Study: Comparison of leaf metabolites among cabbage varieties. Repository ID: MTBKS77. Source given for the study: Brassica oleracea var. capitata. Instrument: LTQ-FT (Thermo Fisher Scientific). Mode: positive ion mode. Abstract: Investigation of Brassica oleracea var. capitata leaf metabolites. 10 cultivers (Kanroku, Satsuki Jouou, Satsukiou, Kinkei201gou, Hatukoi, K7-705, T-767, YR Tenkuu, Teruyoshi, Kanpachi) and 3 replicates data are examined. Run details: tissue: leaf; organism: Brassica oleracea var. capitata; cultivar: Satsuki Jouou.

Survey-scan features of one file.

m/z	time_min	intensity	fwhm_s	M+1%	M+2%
198.185	19.46	1.2e4	19	-	-
641.270	19.52	1.4e4	62	-	-
381.035	19.56	2.8e4	44	-	-
224.185	19.56	2.1e4	53	-	-
195.088	19.56	8.8e3	40	-	-
810.954	19.56	5.3e3	35	-	-
811.401	19.64	2.1e4	43	-	-
610.274	19.64	1.7e4	20	-	-
294.263	19.68	1.4e4	21	-	-
142.097	19.68	9.7e3	26	-	-
613.211	19.68	7.7e3	15	-	-
1147.756	19.71	1.9e4	195	-	-
308.000	19.71	1.3e4	41	-	-
324.207	19.71	9.9e3	62	-	-
199.029	19.71	9.3e3	54	-	-
381.035	19.74	2.0e4	11	-	-
249.206	19.74	1.7e4	11	-	-
834.904	19.74	1.5e4	15	-	-
930.364	19.74	1.4e4	11	-	-
339.118	19.78	1.3e4	11	-	-
322.092	19.83	2.5e4	11	-	-
198.185	19.83	1.1e4	13	-	-
1118.764	19.83	7.3e3	34	-	-
469.339	19.83	7.2e3	56	-	-
207.159	19.83	6.1e3	17	-	-
381.035	19.86	2.4e4	26	-	-
294.263	19.86	1.2e4	9	-	-
309.997	19.86	1.1e4	22	-	-
1120.646	19.86	8.3e3	22	-	-
1146.752	19.89	2.9e4	181	-	-
224.185	19.93	2.0e4	37	-	-
470.165	19.96	4.5e4	9	-	-
540.946	19.96	3.3e4	55	-	-
198.185	19.96	1.5e4	20	-	-
469.353	20.00	4.6e4	54	48	-
294.263	20.00	1.3e4	13	-	-
142.097	20.08	6.9e3	18	-	-
324.206	20.12	6.8e3	10	-	-
541.280	20.15	1.9e4	13	-	-
380.040	20.15	1.1e4	32	-	-
380.038	20.15	1.1e4	22	-	-
810.452	20.15	8.7e3	88	-	-
818.370	20.15	6.5e3	41	-	-
223.584	20.15	6.2e3	30	-	-
339.107	20.18	5.1e4	11	-	-
444.189	20.18	1.3e4	11	-	-
811.902	20.18	1.1e4	30	-	-
198.185	20.21	1.5e4	31	-	-
143.117	20.21	9.0e3	19	-	-
382.029	20.26	1.9e4	47	-	-
611.263	20.26	5.8e3	21	-	-
381.035	20.30	2.5e4	13	-	-
811.878	20.30	1.1e4	37	-	-
378.039	20.36	4.2e4	112	-	-
341.134	20.43	5.0e4	7	-	-
369.118	20.43	3.2e4	9	-	-
308.000	20.43	1.1e4	24	-	-
811.902	20.43	7.8e3	13	-	-
399.122	20.48	5.1e4	9	-	-
496.105	20.48	3.9e4	11	-	-
513.132	20.48	3.0e4	9	-	-
811.439	20.48	8.5e3	24	-	-
455.108	20.52	3.8e4	8	-	-
251.083	20.52	2.1e4	11	-	-
251.080	20.52	1.4e4	11	-	-
1104.703	20.52	6.5e3	28	-	-
381.035	20.55	2.6e4	30	-	-
541.281	20.55	1.7e4	13	-	-
818.396	20.55	5.9e3	43	-	-
540.946	20.58	4.4e4	75	-	-
1118.765	20.62	9.7e3	39	-	-
540.594	20.62	7.4e3	37	-	-
195.087	20.73	9.0e3	57	-	-
249.208	20.73	9.0e3	19	-	-
235.173	20.73	6.6e3	83	-	-
1119.768	20.73	6.3e3	15	-	-
418.018	20.77	3.4e4	11	-	-
418.011	20.77	2.7e4	8	-	-
294.264	20.83	1.6e4	19	-	-
142.097	20.83	7.8e3	8	-	-
207.159	20.83	7.8e3	21	-	-
811.877	20.83	6.9e3	47	-	-
224.185	20.86	2.2e4	16	-	-
249.206	20.89	1.8e4	50	-	-
607.264	20.89	1.2e4	91	-	-
1104.703	20.89	9.8e3	28	-	-
612.289	20.89	6.5e3	26	-	-
470.356	20.95	2.4e4	52	-	-
308.000	20.98	1.2e4	20	-	-
575.196	21.01	2.5e4	10	-	-
437.144	21.01	2.5e4	13	-	-
382.029	21.01	1.8e4	34	-	-
473.201	21.01	1.8e4	8	-	-
495.114	21.04	1.7e4	16	-	-
377.046	21.04	6.6e3	28	-	-
143.118	21.07	1.1e4	13	-	-
308.000	21.11	8.5e3	13	-	-
573.192	21.16	3.9e4	9	-	-
556.166	21.16	2.4e4	9	-	-
819.415	21.16	6.9e3	13	-	-
224.185	21.19	1.7e4	17	-	-
223.583	21.19	9.4e3	52	-	-
267.236	21.19	9.4e3	17	-	-
469.339	21.22	9.3e3	56	-	-
308.000	21.26	1.3e4	17	-	-
811.440	21.26	9.3e3	41	-	-
469.347	21.29	8.2e3	11	-	-
380.037	21.33	1.5e4	13	-	-
811.903	21.33	1.3e4	39	-	-
1118.764	21.38	8.9e3	23	-	-
386.147	21.41	3.9e4	9	-	-
540.946	21.44	3.8e4	24	-	-
294.263	21.44	1.3e4	13	-	-
810.738	21.44	5.5e3	20	-	-
223.585	21.48	9.2e3	19	-	-
446.291	21.59	1.1e4	20	-	-
610.305	21.59	9.2e3	188	-	-
212.118	21.63	2.2e4	9	-	-
249.206	21.63	1.8e4	17	-	-
810.954	21.63	9.3e3	176	-	-
199.029	21.63	8.0e3	50	-	-
382.029	21.70	1.9e4	13	-	-
559.341	21.70	1.0e4	21	-	-
224.185	21.73	2.0e4	13	-	-
195.088	21.73	7.5e3	35	-	-
378.039	21.81	4.3e4	71	-	-
612.208	21.81	2.3e4	73	-	-
294.264	21.81	1.2e4	22	-	-
818.869	21.81	5.4e3	17	-	-
324.207	21.85	1.1e4	51	-	-
382.029	21.88	1.9e4	20	-	-
308.000	21.88	1.3e4	19	-	-
381.035	21.92	2.5e4	23	-	-
142.097	21.92	1.2e4	44	-	-
294.264	21.95	1.3e4	13	-	-
1148.759	21.95	8.1e3	28	-	-
198.185	21.98	1.3e4	47	-	-
1119.766	21.98	6.9e3	30	-	-
811.877	22.03	9.4e3	48	-	-
381.029	22.03	6.0e3	22	-	-
1101.737	22.07	8.9e3	10	-	-
391.284	22.10	1.2e4	39	-	-
378.048	22.10	5.6e3	21	-	-
239.211	22.13	9.4e3	77	-	-
199.029	22.13	8.0e3	54	-	-
1104.701	22.13	7.7e3	13	-	-
469.348	22.13	7.3e3	39	-	-
224.185	22.17	2.3e4	13	-	-
812.419	22.17	1.2e4	86	-	-
811.902	22.20	1.5e4	31	-	-
834.909	22.20	9.9e3	20	-	-
249.206	22.25	2.3e4	72	-	-
1495.721	22.25	1.7e4	332	-	-
164.020	22.25	1.6e4	13	-	-
551.331	22.29	7.6e3	26	-	-
381.035	22.32	2.6e4	26	-	-
818.396	22.32	8.5e3	26	-	-
198.185	22.35	1.3e4	39	-	-
540.927	22.35	5.4e3	24	-	-
540.939	22.39	7.8e3	11	-	-
376.020	22.39	7.0e3	51	-	-
223.588	22.42	1.0e4	21	-	-
609.234	22.42	9.6e3	11	-	-
697.234	22.47	5.0e4	11	-	-
938.328	22.47	2.7e4	9	-	-
551.351	22.50	2.8e4	15	-	-
382.029	22.50	1.8e4	28	-	-
309.997	22.50	1.4e4	40	-	-
812.417	22.50	1.2e4	27	-	-
811.439	22.50	8.9e3	39	-	-
239.212	22.54	9.7e3	42	-	-
379.044	22.54	8.1e3	20	-	-
611.276	22.54	7.6e3	13	-	-
611.264	22.54	6.1e3	37	-	-
224.185	22.57	1.9e4	19	-	-
726.359	22.57	1.8e4	34	52	-
493.117	22.57	1.4e4	38	-	-
377.046	22.57	8.5e3	36	-	-
143.118	22.57	8.3e3	11	-	-
142.097	22.60	8.9e3	26	-	-
810.452	22.60	7.9e3	50	-	-
380.038	22.64	1.3e4	45	-	-
612.289	22.64	1.0e4	57	-	-
495.114	22.68	1.7e4	38	-	-
308.000	22.68	1.5e4	48	-	-
282.279	22.68	7.9e3	24	-	-
496.125	22.72	3.8e4	10	-	-
496.116	22.72	3.6e4	8	-	-
382.029	22.72	1.8e4	15	-	-
469.106	22.75	8.8e3	8	-	-
540.946	22.78	4.6e4	69	-	-
469.353	22.84	4.7e4	14	-	-
382.029	22.84	1.8e4	16	-	-
781.329	22.87	1.6e4	8	-	-
323.117	22.92	4.4e4	10	-	-
351.154	22.92	1.4e4	8	-	-
306.095	22.95	4.4e4	12	-	-
306.091	22.95	3.8e4	12	-	-
394.113	22.95	2.8e4	8	-	-
324.207	22.95	1.2e4	36	-	-
